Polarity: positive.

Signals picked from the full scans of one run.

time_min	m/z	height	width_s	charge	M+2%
17.22	544.484	3.1e1	5	-	-
17.22	752.726	3.0e1	3	-	-
17.22	229.139	2.9e1	5	-	-
17.22	542.555	2.8e1	4	-	-
17.22	765.721	2.2e1	6	-	-
17.23	550.525	7.6e1	8	-	-
17.23	158.963	7.1e1	7	-	-
17.23	690.676	7.0e1	15	-	-
17.23	554.563	6.8e1	13	-	-
17.23	581.576	6.5e1	18	-	-
17.23	651.652	6.4e1	4	-	-
17.23	567.566	6.0e1	13	-	-
17.23	614.553	5.9e1	5	-	-
17.23	443.325	5.4e1	8	-	-
17.23	487.360	4.5e1	16	-	-
17.23	539.541	4.3e1	5	-	-
17.23	766.734	3.7e1	4	-	-
17.23	182.192	3.3e1	22	-	-
17.23	469.928	3.2e1	5	-	-
17.23	751.712	3.1e1	3	-	-
17.23	545.479	2.6e1	8	-	-
17.23	540.546	6.4e1	37	-	-
17.23	642.594	5.8e1	5	-	-
17.23	656.604	5.4e1	7	-	-
17.23	671.620	4.9e1	10	-	-
17.23	703.686	3.7e1	11	-	-
17.23	726.676	3.4e1	5	-	-
17.24	562.533	7.1e1	12	-	-
17.24	549.510	5.5e1	13	-	-
17.24	587.528	4.4e1	5	-	-
17.24	597.611	4.4e1	7	-	-
17.24	569.586	4.1e1	8	-	-
17.24	573.501	3.3e1	8	-	-
17.24	639.672	2.7e1	3	-	-
17.24	494.464	2.3e1	7	-	-
17.25	607.594	7.4e1	4	-	-
17.25	658.615	7.2e1	9	-	-
17.25	700.662	4.9e1	8	-	-
17.25	687.644	4.9e1	11	-	-
17.25	640.582	4.5e1	9	-	-
17.25	600.549	4.5e1	12	-	-
17.25	751.536	3.5e1	4	-	-
17.25	713.669	3.1e1	8	-	-
17.25	304.971	2.6e1	3	-	-
17.26	630.585	7.6e1	4	-	-
17.26	666.681	6.6e1	4	-	-
17.26	637.639	6.3e1	3	-	-
17.26	443.329	5.8e1	10	-	-
17.26	645.596	5.7e1	6	-	-
17.26	560.522	4.6e1	4	-	-
17.26	422.335	4.2e1	6	-	-
17.26	526.536	4.0e1	3	-	-
17.26	229.143	3.8e1	22	-	-
17.26	575.419	3.2e1	9	-	-
17.26	711.653	2.8e1	3	-	-
17.27	595.592	7.7e1	18	-	-
17.27	144.984	6.3e1	7	-	-
17.27	629.575	5.2e1	8	-	-
17.27	565.545	5.2e1	23	-	-
17.27	764.724	3.5e1	6	-	-
17.27	533.484	3.1e1	4	-	-
17.27	505.442	2.4e1	7	-	-
17.28	602.564	7.1e1	40	-	-
17.28	399.312	6.2e1	16	-	-
17.28	600.540	4.6e1	6	-	-
17.28	598.624	3.9e1	5	-	-
17.28	355.283	3.7e1	11	-	-
17.28	304.978	3.0e1	3	-	-
17.28	103.957	2.2e1	25	-	-
17.28	638.643	8.7e1	8	-	-
17.28	649.646	7.4e1	4	-	-
17.28	577.546	5.7e1	16	-	-
17.28	747.727	2.6e1	3	-	-
17.28	514.538	2.1e1	10	-	-
17.29	672.639	7.5e1	9	-	-
17.29	603.561	6.0e1	15	-	-
17.29	551.526	5.4e1	17	-	-
17.29	726.686	3.8e1	5	-	-
17.29	669.595	3.7e1	5	-	-
17.29	521.471	2.8e1	4	-	-
17.29	611.520	2.4e1	4	-	-
17.29	827.417	2.2e1	7	-	-
17.30	568.579	8.4e1	19	-	-
17.30	649.635	7.6e1	24	-	-
17.30	609.612	6.9e1	9	-	-
17.30	720.710	6.4e1	10	-	-
17.30	593.581	6.4e1	10	-	-
17.30	702.677	6.1e1	13	-	-
17.30	696.660	5.9e1	5	-	-
17.30	617.575	5.8e1	18	-	-
17.30	574.525	5.7e1	4	-	-
17.30	724.695	5.5e1	8	-	-
17.30	577.539	5.2e1	9	-	-
17.30	710.667	4.6e1	4	-	-
17.30	508.480	4.4e1	16	-	-
17.30	362.924	4.2e1	10	-	-
17.30	691.689	4.1e1	6	-	-
17.30	752.705	3.8e1	6	-	-
17.30	612.539	3.7e1	3	-	-
17.30	853.442	3.4e1	6	-	-
